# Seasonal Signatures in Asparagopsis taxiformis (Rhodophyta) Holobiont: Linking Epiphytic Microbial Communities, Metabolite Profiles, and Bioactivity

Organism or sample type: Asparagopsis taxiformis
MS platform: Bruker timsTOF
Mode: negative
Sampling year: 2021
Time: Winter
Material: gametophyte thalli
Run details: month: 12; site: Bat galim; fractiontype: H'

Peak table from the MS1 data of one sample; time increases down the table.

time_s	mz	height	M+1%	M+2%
31	218.8313	1.3e6	1	83
31	170.8451	9.1e5	-	-
31	216.8331	3.9e5	-	-
31	266.8178	3.7e5	-	-
31	262.8215	2.5e5	-	-
31	264.8194	2.3e5	-	-
31	230.8112	2.1e5	-	-
31	228.8133	2.1e5	-	-
31	214.8351	1.9e5	-	-
31	121.0295	9.8e4	9	-
31	310.8077	8.0e4	-	-
31	128.8933	7.2e4	-	-
31	320.7395	6.3e4	-	-
31	318.7413	6.0e4	-	-
31	364.7301	4.8e4	-	-
31	404.7812	4.3e4	-	-
31	406.7791	4.0e4	-	-
31	412.7156	3.6e4	-	-
31	414.7138	3.1e4	-	-
31	322.7375	3.1e4	-	-
31	208.9083	3.1e4	-	-
31	316.7433	2.0e4	-	-
31	300.7867	2.0e4	-	-
31	224.9358	1.9e4	-	-
31	203.0327	1.9e4	-	-
31	222.9379	1.9e4	-	-
31	174.8815	1.8e4	-	-
31	298.7884	1.8e4	-	-
31	130.8907	1.8e4	-	-
31	210.0080	1.6e4	-	-
31	408.7768	1.3e4	-	-
31	190.8988	1.3e4	-	-
31	192.8967	1.2e4	-	-
31	252.8001	1.1e4	-	-
31	101.0609	1.1e4	-	-
31	236.9231	1.0e4	-	-
31	236.9403	9.2e3	-	-
31	146.9492	8.2e3	-	-
31	268.8280	6.9e3	-	-
31	350.7530	6.1e3	-	-
31	267.0735	5.4e3	-	-
31	194.8926	5.0e3	-	-
31	115.0765	4.9e3	-	-
31	436.6253	4.6e3	-	-
33	120.9097	1.8e4	-	-
33	118.9116	1.6e4	-	-
33	355.0017	1.3e4	-	-
33	356.9995	1.3e4	-	-
33	332.7197	1.1e4	-	-
33	335.0963	9.2e3	-	-
33	254.8179	8.4e3	-	-
33	238.8851	7.6e3	-	-
33	344.7432	6.5e3	-	-
33	424.9600	6.1e3	-	-
33	330.7216	5.6e3	-	-
33	334.7173	5.6e3	-	-
33	299.0988	5.5e3	-	-
33	222.8177	5.2e3	-	-
33	255.0982	5.1e3	-	-
33	458.9075	5.0e3	-	-
33	208.8291	5.0e3	-	-
33	206.8312	4.9e3	-	-
33	428.6325	4.6e3	-	-
35	346.7398	1.1e4	-	-
35	348.7371	8.0e3	-	-
35	409.9490	6.3e3	-	-
35	358.7388	6.1e3	-	-
35	360.7363	6.1e3	-	-
37	181.0098	4.8e3	-	-
40	201.0258	1.7e4	18	13
41	202.9878	1.1e4	-	-
43	174.9927	1.8e4	-	-
44	217.0034	9.3e4	8	2
44	380.7145	2.3e4	-	-
44	168.9467	1.5e4	-	-
46	170.9438	1.0e4	-	-
46	173.0135	4.8e3	-	-
49	438.6500	7.5e3	-	-
53	188.9056	1.3e4	-	-
69	226.8306	8.1e3	-	-
219	141.0171	5.0e3	-	-
235	222.9153	5.8e3	-	-
277	246.9255	1.5e4	-	-
277	248.9234	1.4e4	-	-
277	408.7580	1.1e4	-	-
277	406.7600	1.1e4	-	-
278	143.1079	1.3e4	-	-
287	454.7462	8.7e3	-	-
287	294.9053	7.8e3	-	-
288	157.1236	1.5e4	10	-
289	242.1766	9.2e3	18	-
298	236.0967	8.7e3	-	-
300	430.8289	5.8e3	-	-
307	460.6349	6.0e3	-	-
310	209.0855	4.9e3	-	-
312	414.7234	4.1e4	8	50
312	412.7257	3.6e4	7	-
312	410.7277	1.1e4	-	-
312	252.7517	8.4e3	-	-
312	250.7539	7.7e3	-	-
313	329.2336	1.5e4	18	-
320	219.0698	5.7e3	-	-
321	239.0779	1.9e4	-	-
322	448.6441	4.7e3	-	-
325	418.1997	7.7e4	26	4
325	440.1818	5.5e3	-	-
328	157.1234	3.6e4	10	-
328	345.1459	5.7e3	-	-
329	293.1761	1.3e5	20	3
329	236.1057	4.0e4	16	-
329	221.1546	2.6e4	16	-
329	220.1469	5.9e3	-	-
329	315.1578	5.9e3	-	-
332	329.2335	1.5e4	21	-
335	221.0853	8.2e3	-	-
339	492.5938	4.7e3	-	-
340	334.8967	6.2e3	-	-
340	494.5923	5.0e3	-	-
340	329.1514	4.7e3	-	-
343	195.1392	6.9e3	-	-
346	540.5806	7.3e3	-	-
346	538.5825	5.2e3	-	-
346	542.5785	5.0e3	-	-
347	188.9396	1.6e4	-	-
347	243.1605	1.1e4	-	-
347	167.1441	9.9e3	-	-
347	228.9322	9.1e3	-	-
350	219.1392	4.3e5	16	1
350	206.9503	6.4e3	-	-
352	434.8593	6.1e3	-	-
357	339.2183	5.5e3	-	-
360	122.9677	6.2e3	-	-
362	335.2232	8.0e3	27	-
363	171.1391	1.1e5	12	-
365	528.5530	3.2e4	-	-
365	526.5548	3.0e4	-	-
365	530.5504	2.2e4	-	-
365	524.5570	1.5e4	-	-
365	368.7180	1.5e4	-	-
365	366.7200	1.3e4	-	-
365	195.1391	1.1e4	-	-
365	370.7157	7.1e3	-	-
365	532.5487	6.1e3	-	-
366	218.9315	6.4e3	-	-
370	277.1812	5.0e3	-	-
371	500.7972	5.5e3	-	-
371	257.1762	4.7e3	-	-
371	498.7986	4.7e3	-	-
374	572.5028	3.4e5	5	73
374	570.5048	2.6e5	6	-
374	318.7438	1.4e5	5	98
374	568.5068	1.0e5	6	-
374	576.4986	9.2e4	6	16
374	316.7458	5.1e4	-	-
374	322.7398	4.6e4	-	-
374	250.7537	2.4e4	-	-
374	252.7517	2.2e4	-	-
374	566.5089	1.8e4	-	-
374	248.7559	9.6e3	-	-
374	254.7499	8.3e3	-	-
374	240.8331	8.1e3	-	-
374	206.1552	5.1e3	-	-
374	242.8311	4.9e3	-	-
377	235.1216	2.1e4	14	-
377	221.1548	1.4e4	-	-
377	292.1922	6.7e3	-	-
380	313.1809	1.1e4	27	-
380	269.2125	6.8e3	-	-
380	522.5508	6.2e3	-	-
381	456.6399	9.2e3	-	-
381	458.6381	6.8e3	-	-
381	454.6419	6.5e3	-	-
383	453.2533	8.2e3	-	-
384	315.2546	2.7e4	24	-
384	315.1971	5.5e3	-	-
386	309.2079	6.8e3	20	-
392	278.1882	5.9e3	-	-
394	185.1551	1.2e4	-	-
394	257.1554	1.1e4	-	-
395	271.2283	7.2e3	27	-
397	277.1848	3.4e4	-	-
397	367.2165	3.1e4	21	-
397	527.2538	1.8e4	29	-
398	297.1535	9.3e4	20	5
398	445.1871	5.6e4	27	-
398	425.1583	5.3e3	-	-
398	431.1713	5.1e3	-	-
400	265.1484	1.3e5	14	4
400	145.0509	6.0e3	-	-
400	337.1458	5.1e3	-	-
401	334.2066	1.0e4	-	-
404	337.2060	7.2e3	-	-
404	601.2696	5.5e3	-	-
405	291.2003	5.9e4	18	-
405	553.2701	4.6e3	-	-
406	295.2284	1.3e4	21	-
409	269.2127	7.5e4	19	-
409	211.1342	5.8e3	-	-
412	323.2233	8.3e3	-	-
412	594.9638	6.2e3	-	-
